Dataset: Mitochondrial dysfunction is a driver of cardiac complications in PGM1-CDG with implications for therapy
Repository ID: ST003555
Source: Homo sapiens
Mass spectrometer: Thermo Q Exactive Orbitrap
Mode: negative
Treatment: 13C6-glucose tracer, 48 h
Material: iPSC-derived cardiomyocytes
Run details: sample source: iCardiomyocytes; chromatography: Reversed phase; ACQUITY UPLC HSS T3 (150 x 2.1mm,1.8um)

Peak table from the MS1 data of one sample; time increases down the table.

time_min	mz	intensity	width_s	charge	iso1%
8.91	236.799	2.2e6	9	-	-
8.91	231.803	1.5e6	9	-	-
8.91	228.804	1.5e6	9	-	-
8.91	122.907	1.4e6	5	-	-
8.91	230.801	1.3e6	9	-	-
8.91	116.035	1.1e6	5	-	-
8.91	188.866	1.1e6	36	-	-
8.91	238.801	9.0e5	9	-	-
8.91	235.800	8.6e5	9	-	-
8.91	236.804	8.6e5	9	-	-
8.91	232.083	7.9e5	4	-	-
8.91	232.799	7.3e5	9	-	-
8.91	224.843	6.4e5	12	-	-
8.91	236.796	4.9e5	9	-	-
8.92	72.943	1.6e7	2	-	-
8.92	314.905	3.1e6	17	-	-
8.92	412.882	2.9e6	17	-	-
8.92	510.860	1.6e6	12	-	-
8.92	233.800	1.5e6	9	-	-
8.92	238.796	6.8e5	9	-	-
8.92	287.840	6.3e5	22	-	-
8.93	163.840	6.3e6	11	-	-
8.93	162.843	3.7e6	10	-	-
8.93	234.799	1.4e6	9	-	-
8.93	166.835	1.3e6	10	-	-
8.93	166.837	9.6e5	10	-	-
8.94	164.839	3.1e6	8	-	-
8.94	128.035	5.8e6	5	-	-
8.94	74.940	4.5e6	9	-	-
8.95	200.098	1.4e7	10	1	9
8.95	256.160	9.0e6	6	1	12
8.95	260.154	1.0e6	6	1	14
8.96	204.092	1.7e6	9	1	9
8.96	420.226	6.7e5	8	-	-
8.97	92.035	4.8e6	2	-	-
8.97	255.098	4.9e5	6	-	-
8.98	144.035	6.8e5	6	-	-
8.98	418.229	5.3e5	7	-	-
8.98	180.860	5.1e5	10	-	-
8.98	253.101	4.8e5	6	-	-
8.98	91.031	4.8e5	2	-	-
8.99	94.925	1.3e6	9	-	-
9.01	72.943	1.5e7	3	-	-
9.01	89.025	9.8e6	2	-	-
9.01	128.011	6.8e6	2	-	-
9.01	154.928	3.7e6	10	-	-
9.01	234.802	2.2e6	9	-	-
9.01	232.801	1.4e6	9	-	-
9.01	233.803	8.1e5	9	-	-
9.01	198.918	6.7e5	10	-	-
9.02	91.031	9.4e6	2	-	-
9.02	216.928	4.2e6	10	-	-
9.02	92.928	1.7e6	9	-	-
9.02	156.925	1.3e6	10	-	-
9.02	253.889	8.9e5	2	-	-
9.03	119.035	6.6e6	9	-	-
9.03	201.802	1.7e6	6	-	-
9.03	336.887	6.5e5	6	-	-
9.03	434.864	5.4e5	6	-	-
9.04	197.808	1.6e7	5	1	3
9.04	195.811	1.3e7	5	1	2
9.04	135.895	1.1e7	7	-	-
9.04	130.008	7.1e6	5	-	-
9.04	164.012	5.8e6	5	-	-
9.04	255.890	2.4e6	3	-	-
9.04	166.009	2.1e6	20	-	-
9.04	252.891	1.7e6	3	-	-
9.04	253.890	1.6e6	2	-	-
9.04	249.892	1.5e6	3	-	-
9.04	125.001	1.4e6	4	1	11
9.04	187.072	1.1e6	6	-	-
9.04	257.893	1.0e6	3	-	-
9.04	251.890	1.0e6	3	-	-
9.04	254.891	8.8e5	3	-	-
9.04	257.888	8.7e5	3	-	-
9.04	127.008	8.2e5	4	-	-
9.04	193.816	7.1e5	6	-	-
9.04	255.887	5.3e5	3	-	-
9.05	149.993	2.0e6	28	-	-
9.06	399.948	1.7e6	5	1	19
9.07	197.895	5.3e5	10	-	-
9.08	196.895	4.7e6	10	-	-
9.08	182.066	4.6e6	10	1	11
9.08	184.073	2.3e6	5	-	-
9.08	134.897	1.5e6	5	-	-
9.08	151.990	7.0e5	28	-	-
9.09	116.929	5.8e6	7	-	-
9.09	204.048	3.4e6	4	-	-
9.09	90.019	1.8e6	11	-	-
9.09	249.988	8.9e5	11	-	-
9.10	128.033	8.9e5	6	-	-
9.10	74.024	5.9e5	11	-	-
9.10	355.207	4.9e5	16	-	-
9.12	203.083	8.6e5	16	1	17
9.13	174.038	4.1e6	3	-	-
9.13	91.029	4.9e5	11	-	-
9.14	206.055	1.9e6	6	-	-
9.15	119.035	6.8e6	2	-	-
9.15	204.048	3.7e6	6	1	11
9.16	221.077	7.0e6	3	-	-
